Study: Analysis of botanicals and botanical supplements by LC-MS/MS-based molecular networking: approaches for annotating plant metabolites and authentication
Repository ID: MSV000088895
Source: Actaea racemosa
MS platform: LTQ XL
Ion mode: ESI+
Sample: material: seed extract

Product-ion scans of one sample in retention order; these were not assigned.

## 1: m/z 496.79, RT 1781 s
(217.18;108),
(254.99;359),
(300.80;108),
(343.36;197),
(357.49;163),
(371.26;330),
(380.88;1000),
(417.14;122),
(428.69;952),
(429.32;133),
(436.04;132),
(438.70;197),
(439.45;399),
(461.61;154)

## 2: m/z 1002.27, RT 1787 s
(628.66;515),
(702.94;195),
(840.48;218),
(846.49;449),
(874.33;230),
(902.53;587),
(911.58;285),
(916.43;342),
(922.23;515),
(927.69;247),
(956.61;896),
(958.43;226),
(979.32;448),
(1002.31;1000)

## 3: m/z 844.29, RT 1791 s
(560.30;43),
(560.91;1000),
(701.93;856),
(702.72;123),
(844.08;71)

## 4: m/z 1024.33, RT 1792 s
(604.74;245),
(746.82;351),
(790.70;344),
(814.32;261),
(882.68;1000),
(896.17;829),
(896.99;393),
(924.39;384),
(932.28;191),
(938.32;224),
(943.48;211),
(981.72;603),
(994.07;803),
(995.03;307)

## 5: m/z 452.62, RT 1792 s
(216.96;309),
(218.87;247),
(266.92;78),
(281.09;138),
(324.73;101),
(326.90;112),
(333.30;201),
(383.77;141),
(385.07;1000),
(394.55;85),
(415.44;87),
(417.49;249),
(429.11;132),
(434.44;89)

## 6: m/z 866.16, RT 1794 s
(582.83;1000),
(583.67;65),
(723.99;831),
(724.71;185),
(746.06;27),
(807.80;21),
(846.77;731),
(851.83;23),
(858.34;26)

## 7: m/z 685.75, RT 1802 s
(430.12;1000),
(543.53;606),
(549.13;353),
(567.28;376),
(599.50;337),
(617.85;449),
(629.82;363),
(639.72;423),
(644.90;482),
(651.62;607),
(656.69;639),
(667.79;639),
(671.36;768),
(685.83;707)

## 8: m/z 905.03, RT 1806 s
(729.15;54),
(755.15;90),
(768.93;38),
(832.11;1000),
(833.32;50),
(836.76;92),
(840.88;39),
(846.54;125),
(852.47;31),
(866.56;45),
(875.77;32),
(882.06;87),
(884.75;78),
(885.43;171)

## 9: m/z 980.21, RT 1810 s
(604.83;1000),
(605.77;216),
(690.68;268),
(745.76;470),
(746.44;226),
(792.83;233),
(848.15;355),
(862.06;358),
(867.17;377),
(905.54;447),
(921.70;229),
(936.98;204),
(947.92;204),
(960.19;315)

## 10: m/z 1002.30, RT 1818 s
(626.77;271),
(627.50;208),
(645.64;341),
(768.12;1000),
(855.77;214),
(887.78;445),
(902.37;590),
(910.67;214),
(927.75;395),
(929.21;290),
(963.67;218),
(979.05;421),
(983.13;410),
(984.45;361)

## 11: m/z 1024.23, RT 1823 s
(790.17;715),
(834.63;404),
(836.29;332),
(850.18;869),
(865.22;420),
(882.01;1000),
(909.81;431),
(923.99;385),
(955.59;431),
(962.52;280),
(964.28;374),
(995.98;296),
(1004.27;814),
(1005.81;379)

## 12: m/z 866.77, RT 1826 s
(582.93;1000),
(583.72;387),
(590.77;21),
(624.95;32),
(724.19;931),
(724.87;388),
(730.78;25),
(798.83;55),
(808.19;45),
(837.70;33),
(847.09;994),
(847.92;46),
(866.84;21)

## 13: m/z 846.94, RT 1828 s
(538.52;437),
(564.49;714),
(651.69;292),
(704.21;629),
(717.82;360),
(721.46;306),
(729.14;306),
(730.68;270),
(746.40;1000),
(778.78;601),
(801.74;210),
(817.44;400),
(827.31;583),
(835.04;504)

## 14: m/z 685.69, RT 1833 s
(341.19;244),
(342.08;375),
(569.36;235),
(599.07;292),
(599.69;374),
(615.48;390),
(617.19;257),
(618.07;613),
(625.70;383),
(627.84;451),
(666.08;254),
(667.80;359),
(675.52;1000),
(685.75;584)

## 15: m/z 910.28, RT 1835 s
(626.86;1000),
(627.68;116),
(768.08;523),
(768.94;58),
(837.01;25),
(881.20;27),
(890.85;31)

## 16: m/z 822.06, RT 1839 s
(538.53;577),
(539.20;381),
(662.82;29),
(679.92;1000),
(680.85;86),
(752.88;21),
(802.73;134),
(804.47;31),
(821.90;77)

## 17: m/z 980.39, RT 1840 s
(604.41;609),
(745.97;624),
(747.12;188),
(784.86;188),
(786.58;408),
(838.29;399),
(844.89;223),
(852.34;234),
(855.25;233),
(860.25;273),
(866.07;626),
(906.14;1000),
(943.51;363),
(968.51;605)

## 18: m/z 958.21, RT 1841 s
(582.82;1000),
(723.94;379),
(764.38;159),
(782.49;144),
(784.46;351),
(816.21;114),
(843.77;299),
(871.76;239),
(885.36;345),
(889.91;208),
(903.17;112),
(924.01;146),
(939.96;138),
(946.45;138)

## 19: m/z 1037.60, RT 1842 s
(736.76;172),
(737.56;146),
(746.04;28),
(865.55;28),
(887.18;1000),
(887.93;320),
(902.10;30),
(965.42;42),
(998.64;24),
(999.54;26),
(1003.62;166),
(1007.50;114),
(1008.27;49),
(1017.40;43)

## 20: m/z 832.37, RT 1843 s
(559.65;311),
(598.10;361),
(664.71;569),
(746.47;806),
(759.46;1000),
(764.19;871),
(765.15;682),
(780.12;420),
(798.43;879),
(808.86;334),
(809.60;453),
(812.43;626),
(813.06;564),
(814.46;383)

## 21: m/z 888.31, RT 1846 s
(604.81;1000),
(605.75;90),
(745.77;411),
(746.47;478)

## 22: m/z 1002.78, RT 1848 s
(626.75;449),
(768.10;1000),
(768.98;201),
(808.67;197),
(860.44;430),
(861.25;270),
(875.43;365),
(902.47;366),
(913.82;211),
(928.59;729),
(939.45;240),
(958.89;406),
(982.77;329),
(990.53;210)

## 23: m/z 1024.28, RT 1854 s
(648.89;635),
(780.67;349),
(790.29;829),
(791.58;242),
(881.91;672),
(910.57;282),
(914.22;380),
(924.27;454),
(933.94;269),
(950.92;529),
(964.39;356),
(975.20;266),
(994.03;1000),
(995.03;539)

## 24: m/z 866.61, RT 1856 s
(583.12;1000),
(705.02;22),
(724.13;610),
(724.92;163),
(846.55;143),
(847.21;657)

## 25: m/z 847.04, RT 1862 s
(561.72;640),
(711.20;546),
(730.81;252),
(731.85;807),
(746.42;1000),
(752.41;465),
(761.83;382),
(769.26;617),
(778.71;624),
(786.37;339),
(807.73;833),
(823.85;323),
(826.59;430),
(834.84;261)

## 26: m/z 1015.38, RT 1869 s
(631.07;66),
(701.92;62),
(714.78;188),
(715.78;76),
(865.19;1000),
(866.08;256),
(888.67;65),
(915.28;103),
(946.81;96),
(981.00;497),
(985.03;88),
(985.97;76),
(992.32;104),
(995.74;70)

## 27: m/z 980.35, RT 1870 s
(604.85;621),
(724.26;173),
(746.16;1000),
(746.93;218),
(786.56;653),
(794.81;148),
(832.09;345),
(838.50;338),
(844.31;153),
(866.54;137),
(906.90;166),
(917.14;248),
(925.19;168),
(960.80;348)

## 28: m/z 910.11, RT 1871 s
(626.82;1000),
(627.71;61),
(767.78;340),
(768.50;527),
(817.32;29),
(836.98;41),
(871.22;30),
(890.53;77)

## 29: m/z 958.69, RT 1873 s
(582.45;149),
(583.13;149),
(723.89;133),
(782.62;260),
(784.53;95),
(808.09;56),
(816.17;107),
(832.81;59),
(847.27;224),
(858.68;163),
(884.88;1000),
(885.78;133),
(890.38;86),
(939.35;74)

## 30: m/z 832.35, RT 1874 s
(267.07;373),
(341.22;633),
(355.15;528),
(545.17;403),
(675.78;319),
(693.87;357),
(716.74;645),
(746.79;376),
(754.61;587),
(773.67;579),
(808.96;892),
(812.46;695),
(813.13;1000),
(817.04;628)

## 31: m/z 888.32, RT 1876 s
(604.78;1000),
(605.78;73),
(746.02;813),
(746.88;104),
(820.53;22)

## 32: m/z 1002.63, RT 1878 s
(719.24;361),
(767.66;635),
(847.05;376),
(858.32;317),
(886.27;462),
(888.77;575),
(898.43;309),
(902.14;363),
(928.54;524),
(929.22;1000),
(958.36;555),
(959.19;344),
(963.82;313),
(983.10;517)

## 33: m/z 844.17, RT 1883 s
(560.81;1000),
(561.63;52),
(701.93;727),
(702.81;113),
(776.42;23),
(824.82;22)

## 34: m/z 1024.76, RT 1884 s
(648.88;298),
(780.75;196),
(782.74;855),
(790.21;312),
(790.92;609),
(792.70;164),
(880.34;159),
(896.55;169),
(924.45;236),
(950.46;192),
(956.51;1000),
(977.70;165),
(994.79;459),
(1005.39;258)

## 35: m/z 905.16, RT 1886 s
(710.56;27),
(778.47;73),
(786.88;36),
(789.02;29),
(804.86;33),
(832.02;1000),
(832.67;125),
(836.98;125),
(846.62;30),
(847.25;57),
(866.23;111),
(884.76;41),
(885.38;186),
(886.06;49)

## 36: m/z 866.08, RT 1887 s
(582.83;1000),
(583.80;82),
(723.74;448),
(724.54;451),
(823.45;21),
(846.76;546),
(865.90;36)

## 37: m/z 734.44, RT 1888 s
(477.50;149),
(490.77;120),
(500.88;171),
(591.83;369),
(606.76;294),
(608.76;500),
(616.75;722),
(618.75;756),
(666.76;1000),
(676.56;364),
(692.34;378),
(693.25;111),
(705.34;175),
(715.36;177)

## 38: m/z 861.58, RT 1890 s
(666.76;483),
(667.43;336),
(710.85;272),
(735.00;239),
(746.01;331),
(761.16;598),
(787.66;188),
(792.55;216),
(822.24;197),
(832.46;354),
(841.70;1000),
(842.78;512),
(846.60;248),
(861.81;212)

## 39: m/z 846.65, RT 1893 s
(645.55;419),
(651.58;523),
(652.78;933),
(703.22;378),
(721.02;615),
(746.15;794),
(746.95;681),
(778.60;1000),
(786.88;447),
(804.61;583),
(807.60;704),
(813.52;446),
(827.33;778),
(831.71;793)

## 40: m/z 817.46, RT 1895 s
(574.72;578),
(587.65;353),
(667.26;1000),
(691.09;331),
(691.86;494),
(701.02;532),
(732.44;376),
(745.99;443),
(749.66;397),
(759.62;428),
(790.48;339),
(797.89;973),
(812.45;510),
(817.06;488)

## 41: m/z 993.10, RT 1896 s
(679.79;514),
(702.16;624),
(788.69;710),
(809.13;365),
(843.36;519),
(862.17;424),
(920.00;693),
(940.80;522),
(959.35;344),
(960.47;312),
(963.90;361),
(973.92;1000),
(977.54;493),
(980.96;621)

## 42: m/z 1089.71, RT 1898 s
(910.59;27),
(978.10;39),
(979.57;103),
(980.23;1000),
(1010.98;33),
(1020.69;53),
(1050.68;32),
(1059.40;70),
(1060.27;130),
(1066.38;73),
(1071.47;61)

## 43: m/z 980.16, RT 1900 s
(604.90;697),
(746.14;381),
(832.38;803),
(837.51;227),
(838.42;412),
(843.36;212),
(852.10;247),
(865.68;284),
(868.31;205),
(878.50;214),
(905.93;1000),
(907.27;351),
(960.17;261),
(980.02;223)

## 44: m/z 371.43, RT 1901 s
(196.97;156),
(208.89;474),
(254.85;1000),
(272.20;94),
(289.27;237),
(291.99;115),
(299.91;166),
(303.46;500),
(311.36;179),
(313.23;476),
(327.06;477),
(343.34;375),
(355.24;130),
(371.21;90)

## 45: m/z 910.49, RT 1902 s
(626.83;1000),
(627.73;129),
(768.02;754),
(768.86;136),
(782.22;21),
(836.89;50),
(891.02;37)

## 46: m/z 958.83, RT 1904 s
(582.79;259),
(583.81;299),
(709.76;338),
(723.83;449),
(764.62;250),
(765.37;239),
(782.51;752),
(784.85;228),
(832.85;285),
(846.91;1000),
(858.75;321),
(884.65;522),
(903.76;233),
(924.25;321)

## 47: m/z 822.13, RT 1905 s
(538.50;409),
(539.21;278),
(679.88;1000),
(680.97;78),
(802.61;145),
(821.97;40)

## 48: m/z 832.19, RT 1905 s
(266.89;357),
(355.20;417),
(637.15;621),
(676.76;564),
(705.99;613),
(732.00;1000),
(764.37;325),
(773.74;427),
(782.94;363),
(792.89;355),
(804.04;552),
(807.35;526),
(811.67;420),
(813.88;338)

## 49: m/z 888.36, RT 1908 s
(604.61;933),
(605.24;505),
(745.99;1000),
(746.87;162),
(846.44;22),
(859.43;21),
(868.66;36)

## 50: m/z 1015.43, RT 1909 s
(714.86;83),
(830.21;69),
(865.10;1000),
(866.27;156),
(872.87;59),
(875.01;65),
(888.91;125),
(903.45;89),
(946.96;115),
(948.50;76),
(980.88;464),
(991.60;84),
(992.37;62),
(995.33;130)

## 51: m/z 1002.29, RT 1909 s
(582.85;187),
(626.66;733),
(768.03;1000),
(800.72;172),
(808.63;555),
(813.93;177),
(860.22;256),
(874.31;367),
(888.06;361),
(903.03;318),
(927.56;211),
(945.95;233),
(967.12;191),
(972.68;395)

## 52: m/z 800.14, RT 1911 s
(516.68;651),
(517.69;60),
(657.92;1000),
(658.83;73),
(664.48;49),
(672.38;27),
(673.93;27),
(674.67;38),
(682.63;70),
(683.99;23),
(684.69;49),
(732.77;249),
(741.74;38),
(742.90;42)

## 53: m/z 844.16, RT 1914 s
(560.82;1000),
(561.61;61),
(701.77;646),
(702.39;508),
(825.05;32),
(834.25;20)

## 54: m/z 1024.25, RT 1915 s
(648.74;520),
(782.74;341),
(790.42;464),
(854.36;322),
(876.52;392),
(882.40;455),
(897.82;685),
(910.45;425),
(911.19;360),
(956.48;680),
(960.34;293),
(978.33;321),
(981.45;440),
(994.18;1000)

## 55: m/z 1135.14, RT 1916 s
(794.89;34),
(851.77;32),
(909.85;34),
(946.62;48),
(959.28;70),
(993.98;33),
(1016.70;47),
(1023.99;674),
(1024.78;1000),
(1025.55;354),
(1031.64;37),
(1066.76;96),
(1070.04;31),
(1092.46;36)

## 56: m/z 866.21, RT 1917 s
(582.70;1000),
(583.73;69),
(723.99;996),
(724.92;167),
(837.51;24),
(846.78;786),
(865.94;32)

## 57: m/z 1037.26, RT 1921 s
(714.56;56),
(736.92;316),
(745.62;92),
(886.95;1000),
(887.58;968),
(909.03;61),
(910.03;76),
(918.83;74),
(920.96;63),
(963.17;163),
(968.61;266),
(979.21;61),
(1003.01;197),
(1017.48;95)

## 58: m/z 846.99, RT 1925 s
(651.97;593),
(663.18;246),
(672.64;271),
(719.06;331),
(720.47;661),
(721.11;274),
(728.84;319),
(730.92;1000),
(778.40;490),
(779.00;933),
(788.55;393),
(826.82;292),
(827.54;410),
(829.85;236)

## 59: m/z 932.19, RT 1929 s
(648.78;1000),
(649.73;88),
(790.09;614),
(790.91;107),
(870.50;23),
(886.46;20),
(917.23;23)

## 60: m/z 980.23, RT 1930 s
(604.58;632),
(624.18;521),
(746.17;1000),
(769.18;663),
(784.68;526),
(794.84;428),
(796.69;542),
(832.46;897),
(838.98;516),
(866.51;598),
(880.87;549),
(905.59;920),
(948.57;599),
(962.27;679)

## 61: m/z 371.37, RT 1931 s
(172.15;62),
(208.85;94),
(210.88;80),
(225.18;68),
(254.94;1000),
(258.94;79),
(267.21;80),
(282.83;92),
(287.43;110),
(311.46;161),
(313.03;364),
(329.47;106),
(353.12;50),
(371.24;164)

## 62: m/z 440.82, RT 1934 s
(206.89;303),
(208.83;171),
(314.84;71),
(322.83;103),
(324.88;225),
(371.34;34),
(372.05;31),
(372.65;1000),
(373.47;73),
(380.67;51),
(382.91;167)

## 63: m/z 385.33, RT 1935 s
(197.05;52),
(198.95;50),
(200.78;36),
(256.84;681),
(258.85;1000),
(264.80;59),
(266.93;358),
(268.98;198),
(316.95;194),
(339.28;69),
(357.35;34),
(385.32;76)

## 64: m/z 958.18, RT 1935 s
(582.55;186),
(583.16;307),
(675.26;221),
(724.00;812),
(724.75;345),
(782.65;681),
(784.78;268),
(841.16;238),
(858.57;683),
(884.83;1000),
(918.50;181),
(928.10;281),
(935.40;177),
(938.85;331)

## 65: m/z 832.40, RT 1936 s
(341.27;338),
(355.30;668),
(415.30;266),
(499.51;419),
(565.50;231),
(637.84;297),
(672.92;334),
(714.35;273),
(716.94;416),
(732.03;597),
(802.36;314),
(812.12;882),
(813.54;1000),
(832.04;435)

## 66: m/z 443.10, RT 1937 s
(206.88;68),
(208.81;124),
(210.93;22),
(316.71;45),
(324.80;73),
(326.84;51),
(374.80;368),
(382.83;59),
(385.35;1000)

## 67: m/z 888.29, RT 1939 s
(604.83;1000),
(605.75;93),
(745.99;912),
(746.98;113),
(868.66;36)

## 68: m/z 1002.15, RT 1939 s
(626.56;744),
(627.18;740),
(768.15;935),
(768.98;443),
(817.72;282),
(855.45;482),
(860.29;365),
(873.71;303),
(874.47;400),
(902.43;1000),
(928.71;329),
(959.68;638),
(982.47;422),
(984.52;296)

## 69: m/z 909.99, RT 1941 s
(626.64;1000),
(627.42;366),
(767.94;945),
(769.00;47),
(817.29;24),
(841.46;21),
(851.63;24),
(867.41;20),
(880.73;30),
(890.16;27),
(890.94;23)

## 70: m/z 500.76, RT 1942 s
(256.92;52),
(258.77;31),
(264.85;33),
(266.86;44),
(372.71;155),
(374.94;373),
(381.01;33),
(382.91;535),
(385.07;1000),
(432.66;554),
(433.45;22),
(443.20;443),
(500.85;20)

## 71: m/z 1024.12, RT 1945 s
(648.61;631),
(780.67;379),
(790.75;757),
(876.56;397),
(907.53;318),
(909.96;1000),
(924.11;567),
(950.36;624),
(955.76;630),
(956.63;289),
(981.65;329),
(994.03;373),
(995.04;493),
(1024.00;338)

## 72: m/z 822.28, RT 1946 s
(538.71;868),
(539.52;40),
(589.61;23),
(671.97;22),
(679.87;1000),
(680.69;181),
(705.66;20),
(753.62;27),
(802.76;191),
(821.90;92)

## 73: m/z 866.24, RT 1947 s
(582.62;1000),
(583.31;583),
(632.07;26),
(723.76;724),
(724.39;863),
(747.83;40),
(836.44;44),
(846.55;602),
(847.17;338),
(865.86;59)

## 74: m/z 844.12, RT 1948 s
(560.86;1000),
(561.75;79),
(701.99;987),
(702.89;115),
(727.90;23),
(814.85;32),
(821.21;23)

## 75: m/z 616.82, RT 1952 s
(256.73;34),
(372.92;43),
(380.54;24),
(382.98;122),
(384.87;71),
(488.81;235),
(490.73;665),
(491.58;24),
(497.28;60),
(498.87;528),
(500.82;819),
(548.74;1000),
(556.69;85),
(558.62;156)

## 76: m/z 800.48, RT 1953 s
(516.56;305),
(517.16;442),
(558.88;61),
(657.90;1000),
(658.85;88),
(664.69;76),
(672.67;63),
(674.23;54),
(674.85;125),
(682.95;63),
(684.65;175),
(732.70;538),
(742.57;116),
(781.31;50)

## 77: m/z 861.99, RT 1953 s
(667.15;620),
(668.20;382),
(711.50;473),
(736.29;282),
(746.08;226),
(761.45;399),
(787.48;1000),
(788.31;344),
(822.65;462),
(842.13;890),
(842.75;515),
(843.66;233),
(849.34;260),
(862.07;305)

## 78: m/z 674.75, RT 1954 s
(431.00;36),
(440.80;81),
(442.85;35),
(490.76;47),
(546.93;155),
(548.86;635),
(554.73;35),
(556.64;465),
(557.98;56),
(558.85;762),
(606.62;1000),
(607.25;46),
(614.52;55),
(616.72;150)

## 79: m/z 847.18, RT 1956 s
(652.53;396),
(661.13;263),
(663.03;260),
(678.45;198),
(716.55;198),
(720.97;731),
(728.98;241),
(731.05;616),
(778.94;1000),
(783.30;208),
(791.36;304),
(817.96;459),
(827.49;507),
(829.92;239)

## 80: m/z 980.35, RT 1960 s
(604.76;425),
(746.16;1000),
(782.87;207),
(786.89;896),
(794.82;288),
(796.88;258),
(831.93;212),
(832.73;248),
(837.96;526),
(838.86;198),
(905.46;501),
(906.13;202),
(961.01;309),
(967.57;424)

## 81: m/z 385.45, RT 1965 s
(198.92;43),
(208.93;39),
(256.96;516),
(258.82;1000),
(264.99;71),
(266.87;364),
(268.80;180),
(315.48;29),
(316.81;117),
(385.23;54)

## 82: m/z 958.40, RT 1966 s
(582.78;785),
(666.38;270),
(675.21;384),
(701.80;275),
(724.10;601),
(764.75;530),
(782.75;958),
(784.84;1000),
(858.99;459),
(884.83;924),
(885.60;405),
(900.02;390),
(925.89;344),
(939.77;502)

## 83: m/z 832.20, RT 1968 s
(355.10;519),
(412.54;361),
(575.62;491),
(603.68;568),
(731.96;462),
(764.36;903),
(771.77;833),
(773.01;377),
(787.70;609),
(795.80;426),
(797.43;1000),
(802.80;363),
(812.48;512),
(813.31;740)

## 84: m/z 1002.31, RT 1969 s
(574.13;133),
(583.02;164),
(626.86;1000),
(768.05;673),
(856.19;133),
(859.78;348),
(860.82;158),
(873.99;268),
(885.86;133),
(928.84;296),
(943.84;115),
(958.08;280),
(973.21;293),
(979.37;148)

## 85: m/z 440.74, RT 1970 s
(206.88;371),
(208.90;167),
(256.88;21),
(314.75;96),
(322.94;118),
(324.82;232),
(372.75;1000),
(380.82;37),
(383.02;235)

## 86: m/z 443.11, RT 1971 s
(206.91;145),
(208.93;230),
(210.81;26),
(256.97;26),
(258.91;22),
(314.88;24),
(316.78;69),
(324.87;149),
(326.81;109),
(374.87;670),
(382.75;87),
(385.31;1000)

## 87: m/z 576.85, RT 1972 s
(217.04;102),
(361.03;107),
(382.95;99),
(440.72;151),
(450.94;577),
(459.04;145),
(460.74;304),
(461.50;196),
(508.89;1000),
(513.60;85),
(518.86;190),
(533.50;94),
(546.68;172),
(576.50;728)

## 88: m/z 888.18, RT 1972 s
(604.63;1000),
(605.37;798),
(745.76;772),
(746.49;926),
(829.89;20),
(873.69;27)

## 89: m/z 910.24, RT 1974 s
(626.56;1000),
(627.25;753),
(767.99;896),
(768.93;211),
(817.57;21),
(832.50;26),
(836.93;47),
(870.91;37),
(881.13;31),
(890.53;40),
(893.02;27),
(909.98;119)

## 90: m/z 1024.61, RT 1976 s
(648.86;160),
(649.75;78),
(778.69;90),
(780.85;363),
(782.68;541),
(788.66;131),
(789.90;101),
(790.72;187),
(792.73;318),
(882.18;75),
(956.51;1000),
(966.49;101),
(979.97;58),
(995.22;63)

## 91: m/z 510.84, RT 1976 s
(248.29;108),
(249.11;33),
(382.86;263),
(384.93;560),
(390.91;59),
(392.87;193),
(394.95;222),
(398.41;33),
(442.56;104),
(443.26;1000),
(451.17;36),
(453.27;184),
(510.49;26)
